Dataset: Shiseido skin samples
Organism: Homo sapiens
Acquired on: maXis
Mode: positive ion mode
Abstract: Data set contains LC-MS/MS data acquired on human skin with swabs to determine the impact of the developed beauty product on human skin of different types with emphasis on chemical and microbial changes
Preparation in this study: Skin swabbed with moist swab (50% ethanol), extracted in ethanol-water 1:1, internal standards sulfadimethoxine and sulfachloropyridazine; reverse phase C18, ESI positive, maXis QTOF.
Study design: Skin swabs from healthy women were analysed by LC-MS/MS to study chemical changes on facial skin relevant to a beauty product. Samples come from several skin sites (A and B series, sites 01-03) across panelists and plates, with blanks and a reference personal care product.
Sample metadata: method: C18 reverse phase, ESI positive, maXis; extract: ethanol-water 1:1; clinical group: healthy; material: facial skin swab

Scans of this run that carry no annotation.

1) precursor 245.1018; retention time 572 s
111.045:290 176.065:236 187.086:443 245.101:999

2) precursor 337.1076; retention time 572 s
133.083:233 165.068:177 168.114:268 171.064:260 236.121:174 250.092:182 253.152:174 293.227:174 335.167:273 337.104:999

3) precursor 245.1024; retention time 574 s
107.968:105 158.956:170 200.985:133 245.101:999

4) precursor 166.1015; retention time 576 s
106.907:90 124.088:345 126.090:144 149.106:164 166.099:999

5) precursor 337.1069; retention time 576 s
97.071:999 107.971:867 277.020:646 335.259:661

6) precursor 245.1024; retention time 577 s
110.071:685 134.960:813 177.101:999 202.146:639 205.063:871 226.975:895

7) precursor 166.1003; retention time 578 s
83.061:885 109.040:357 124.086:281 124.107:128 125.106:357 148.086:999 166.100:847

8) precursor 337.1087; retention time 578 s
190.898:63 229.047:63 242.146:86 319.375:88 335.172:81 335.211:127 337.108:999

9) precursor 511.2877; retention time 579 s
142.940:999 144.940:34 158.960:42 160.951:122 186.961:39 190.122:40 208.889:54 262.857:41 294.939:44 467.016:48

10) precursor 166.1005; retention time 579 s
83.062:113 97.076:140 107.059:104 124.088:237 125.084:113 166.099:999

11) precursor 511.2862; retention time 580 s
142.939:999 160.950:131 190.900:48 220.894:42 227.224:30 255.256:28 284.274:28 341.120:29 381.945:39 511.284:307

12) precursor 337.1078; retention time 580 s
132.988:376 167.921:131 190.911:248 293.091:293 335.160:179 337.108:999

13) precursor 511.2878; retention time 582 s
142.939:999 160.950:119 254.252:66 271.271:81 272.894:50 281.295:54 283.280:93 469.375:54 509.513:123 511.283:98

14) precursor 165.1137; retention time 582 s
97.078:206 123.088:174 124.089:192 125.071:199 148.095:339 165.110:999

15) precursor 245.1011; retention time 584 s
107.967:77 204.971:162 226.946:110 245.101:999

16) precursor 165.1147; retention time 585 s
81.085:149 124.086:350 125.082:181 165.116:999

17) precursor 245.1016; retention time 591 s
124.088:93 145.080:97 146.071:105 158.960:113 179.979:94 227.118:103 243.163:97 245.099:999

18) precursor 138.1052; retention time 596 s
109.079:107 111.053:119 136.115:94 138.102:999

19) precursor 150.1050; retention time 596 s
109.077:400 119.083:136 150.105:999

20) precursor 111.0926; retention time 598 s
108.515:25 111.092:999

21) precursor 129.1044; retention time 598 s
128.067:204 128.144:252 129.103:999

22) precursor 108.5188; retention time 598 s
78.000:135 78.999:122 79.997:133 89.961:271 90.948:169 96.010:218 97.008:247 97.029:205 98.014:999 100.013:469

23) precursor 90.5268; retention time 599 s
79.000:77 79.017:558 88.001:106 88.023:999 88.120:48

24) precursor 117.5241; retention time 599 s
100.023:99 100.935:380 102.971:999 115.965:710

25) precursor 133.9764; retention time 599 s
74.937:68 111.003:16 113.019:104 114.951:68 114.968:115 115.966:513 116.977:89 117.961:77 123.018:71 133.975:999

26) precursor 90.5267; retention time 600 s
74.929:71 79.018:272 88.023:999 88.522:142

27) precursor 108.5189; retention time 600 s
87.005:999 88.003:386 89.939:244 95.034:217 96.012:271 97.012:275 97.028:323 97.073:219 98.013:219 99.017:246

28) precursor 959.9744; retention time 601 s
204.076:92 222.160:88 467.928:122 789.187:137 802.552:75 807.401:149 819.597:94 911.065:97 957.019:75 959.962:999
